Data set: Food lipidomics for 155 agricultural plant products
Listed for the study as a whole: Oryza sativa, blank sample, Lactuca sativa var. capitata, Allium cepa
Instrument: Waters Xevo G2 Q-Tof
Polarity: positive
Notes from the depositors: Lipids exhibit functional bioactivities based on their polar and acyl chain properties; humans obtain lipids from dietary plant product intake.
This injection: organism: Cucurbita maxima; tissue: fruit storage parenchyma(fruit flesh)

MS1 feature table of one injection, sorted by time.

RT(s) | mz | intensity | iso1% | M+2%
130 | 566.601 | 4.4e2 | - | -
130 | 624.449 | 2.7e2 | - | -
130 | 589.354 | 2.6e2 | - | -
130 | 600.433 | 2.6e2 | - | -
131 | 184.075 | 9.6e2 | - | -
131 | 171.149 | 5.9e2 | - | -
131 | 691.246 | 4.5e2 | - | -
131 | 602.414 | 2.5e2 | - | -
132 | 179.071 | 6.7e2 | - | -
132 | 199.167 | 2.5e2 | - | -
133 | 377.265 | 4.7e2 | - | -
133 | 688.478 | 3.5e2 | 40 | -
135 | 430.392 | 7.6e2 | - | -
135 | 155.976 | 2.5e2 | - | -
136 | 332.279 | 4.9e2 | - | -
136 | 391.283 | 3.1e2 | - | -
137 | 337.240 | 9.8e2 | - | -
137 | 185.117 | 7.1e2 | - | -
137 | 260.185 | 3.6e2 | - | -
137 | 149.930 | 2.9e2 | - | -
137 | 600.419 | 2.7e2 | - | -
138 | 170.126 | 7.2e2 | - | -
138 | 242.187 | 2.6e2 | - | -
138 | 149.023 | 4.2e2 | - | -
138 | 602.430 | 3.4e2 | - | -
139 | 650.438 | 4.4e2 | - | -
139 | 219.176 | 4.2e2 | - | -
139 | 600.413 | 4.0e2 | - | -
139 | 271.275 | 3.4e2 | - | -
139 | 592.258 | 3.3e2 | - | -
140 | 188.963 | 4.8e2 | - | -
140 | 714.497 | 4.7e2 | - | -
140 | 155.973 | 3.4e2 | - | -
140 | 185.153 | 2.9e2 | - | -
141 | 300.285 | 5.5e2 | - | -
141 | 199.167 | 2.6e2 | - | -
141 | 118.084 | 3.3e2 | - | -
141 | 144.983 | 2.7e2 | - | -
141 | 601.418 | 6.6e2 | - | -
141 | 385.127 | 4.3e2 | - | -
142 | 147.932 | 9.8e2 | - | -
142 | 600.401 | 8.4e2 | - | -
142 | 190.958 | 6.5e2 | - | -
142 | 688.475 | 3.4e2 | - | -
142 | 188.958 | 9.4e2 | - | -
142 | 387.130 | 4.6e2 | - | -
142 | 388.393 | 7.2e2 | - | -
142 | 712.515 | 3.1e2 | - | -
143 | 300.278 | 4.5e2 | - | -
143 | 391.283 | 2.5e2 | - | -
144 | 182.985 | 3.3e2 | - | -
144 | 525.374 | 3.2e2 | - | -
144 | 712.474 | 2.9e2 | - | -
144 | 170.130 | 7.5e2 | - | -
144 | 353.343 | 5.0e2 | - | -
144 | 139.046 | 3.3e2 | - | -
144 | 171.143 | 3.0e2 | - | -
145 | 313.274 | 2.4e2 | - | -
145 | 602.423 | 6.7e2 | - | -
145 | 583.407 | 3.3e2 | - | -
146 | 190.957 | 9.8e2 | - | -
146 | 453.314 | 4.9e2 | - | -
146 | 710.469 | 4.5e2 | - | -
146 | 129.100 | 2.7e2 | - | -
146 | 149.019 | 3.0e2 | - | -
146 | 197.003 | 4.8e2 | - | -
146 | 690.512 | 2.7e2 | - | -
146 | 207.162 | 2.6e2 | - | -
146 | 525.370 | 2.4e2 | - | -
146 | 188.957 | 9.8e2 | - | -
146 | 144.980 | 3.7e2 | - | -
146 | 354.335 | 3.2e2 | - | -
146 | 279.094 | 2.8e2 | - | -
147 | 149.929 | 9.6e2 | - | -
148 | 313.282 | 5.1e2 | - | -
149 | 599.413 | 7.0e2 | - | -
149 | 285.221 | 5.5e2 | - | -
149 | 167.105 | 3.2e2 | - | -
149 | 155.975 | 2.5e2 | - | -
150 | 181.123 | 7.0e2 | - | -
150 | 169.084 | 2.5e2 | - | -
150 | 1157.677 | 7.8e2 | 265 | -
150 | 199.169 | 3.5e2 | - | -
151 | 617.429 | 4.2e2 | - | -
151 | 149.931 | 4.0e2 | - | -
151 | 567.396 | 8.0e2 | - | -
151 | 616.413 | 2.8e2 | - | -
151 | 279.158 | 2.4e2 | - | -
152 | 391.287 | 4.7e2 | - | -
152 | 593.251 | 4.4e2 | - | -
153 | 170.124 | 4.3e2 | - | -
153 | 618.395 | 3.5e2 | - | -
153 | 207.164 | 3.4e2 | - | -
154 | 618.423 | 5.4e2 | - | -
154 | 391.281 | 3.3e2 | - | -
155 | 582.406 | 3.2e2 | - | -
155 | 1159.334 | 2.4e2 | - | -
155 | 271.277 | 6.6e2 | - | -
155 | 688.487 | 4.3e2 | - | -
155 | 328.316 | 4.3e2 | - | -
155 | 660.476 | 3.3e2 | - | -
155 | 188.959 | 6.8e2 | - | -
155 | 568.386 | 3.0e2 | - | -
156 | 190.957 | 1.0e3 | - | -
156 | 594.419 | 4.7e2 | - | -
156 | 599.404 | 4.1e2 | - | -
156 | 357.302 | 2.5e2 | - | -
156 | 139.041 | 3.6e2 | - | -
157 | 567.381 | 3.5e2 | - | -
157 | 554.175 | 2.9e2 | - | -
157 | 616.426 | 2.8e2 | - | -
157 | 182.986 | 2.3e2 | - | -
157 | 391.288 | 4.1e2 | - | -
157 | 619.422 | 3.1e2 | - | -
157 | 149.020 | 2.6e2 | - | -
157 | 600.351 | 2.4e2 | - | -
157 | 149.930 | 7.5e2 | - | -
157 | 711.471 | 2.5e2 | - | -
158 | 144.982 | 3.4e2 | - | -
158 | 712.486 | 4.5e2 | - | -
158 | 271.273 | 5.5e2 | - | -
158 | 338.336 | 3.5e2 | - | -
158 | 149.025 | 2.7e2 | - | -
158 | 372.107 | 3.2e2 | - | -
159 | 210.126 | 5.3e2 | - | -
159 | 567.420 | 2.6e2 | - | -
159 | 147.931 | 9.4e2 | - | -
159 | 328.323 | 8.7e2 | 35 | -
159 | 149.021 | 3.4e2 | - | -
159 | 710.497 | 3.6e2 | - | -
159 | 600.322 | 3.0e2 | - | -
160 | 271.269 | 3.5e2 | - | -
161 | 1072.559 | 8.3e2 | - | -
161 | 1072.893 | 5.9e2 | - | -
161 | 444.385 | 4.2e2 | - | -
161 | 599.389 | 3.5e2 | - | -
161 | 509.365 | 3.2e2 | - | -
161 | 284.293 | 2.6e2 | - | -
161 | 565.395 | 2.4e2 | - | -
162 | 211.168 | 8.2e2 | - | -
162 | 193.161 | 4.8e2 | - | -
162 | 1073.220 | 3.6e2 | - | -
162 | 221.163 | 2.5e2 | - | -
162 | 193.155 | 9.8e2 | - | -
162 | 175.147 | 7.7e2 | - | -
162 | 221.151 | 6.7e2 | - | -
162 | 181.123 | 3.8e2 | - | -
163 | 173.130 | 2.8e2 | - | -
163 | 170.123 | 5.3e2 | - | -
163 | 149.024 | 3.4e2 | - | -
165 | 338.339 | 2.4e2 | - | -
166 | 328.320 | 9.8e2 | - | -
166 | 690.515 | 4.1e2 | - | -
166 | 688.490 | 7.4e2 | - | -
167 | 329.329 | 3.0e2 | - | -
167 | 197.001 | 4.2e2 | - | -
168 | 689.491 | 4.1e2 | - | -
168 | 710.487 | 3.4e2 | - | -
168 | 690.488 | 3.4e2 | - | -
168 | 207.155 | 2.4e2 | - | -
169 | 129.103 | 3.2e2 | - | -
169 | 188.957 | 6.8e2 | - | -
169 | 170.131 | 5.3e2 | - | -
169 | 167.034 | 2.4e2 | - | -
169 | 200.052 | 2.9e2 | - | -
169 | 444.368 | 2.8e2 | - | -
169 | 147.930 | 8.8e2 | - | -
169 | 193.162 | 7.7e2 | - | -
169 | 190.957 | 7.1e2 | - | -
169 | 300.289 | 3.0e2 | - | -
169 | 445.382 | 2.5e2 | - | -
169 | 173.129 | 2.4e2 | - | -
170 | 567.424 | 1.0e3 | - | -
170 | 211.168 | 6.3e2 | - | -
170 | 226.177 | 5.1e2 | - | -
170 | 181.156 | 3.7e2 | - | -
170 | 444.376 | 3.4e2 | - | -
171 | 175.147 | 8.4e2 | - | -
171 | 198.184 | 6.2e2 | - | -
171 | 285.297 | 3.8e2 | - | -
171 | 193.156 | 7.2e2 | - | -
171 | 271.232 | 3.5e2 | - | -
172 | 711.467 | 2.8e2 | - | -
173 | 603.446 | 9.0e2 | - | -
173 | 988.623 | 3.4e2 | - | -
173 | 170.131 | 4.0e2 | - | -
173 | 279.153 | 2.6e2 | - | -
173 | 989.623 | 4.2e2 | - | -
174 | 710.465 | 4.4e2 | - | -
174 | 690.526 | 2.5e2 | - | -
175 | 582.404 | 2.5e2 | - | -
176 | 813.521 | 3.7e2 | - | -
176 | 688.491 | 6.1e2 | - | -
176 | 599.415 | 5.3e2 | - | -
176 | 714.504 | 2.9e2 | - | -
177 | 812.547 | 7.7e2 | - | -
177 | 147.930 | 1.0e3 | - | -
177 | 566.381 | 8.2e2 | 40 | -
177 | 812.535 | 7.3e2 | - | -
177 | 170.129 | 6.6e2 | - | -
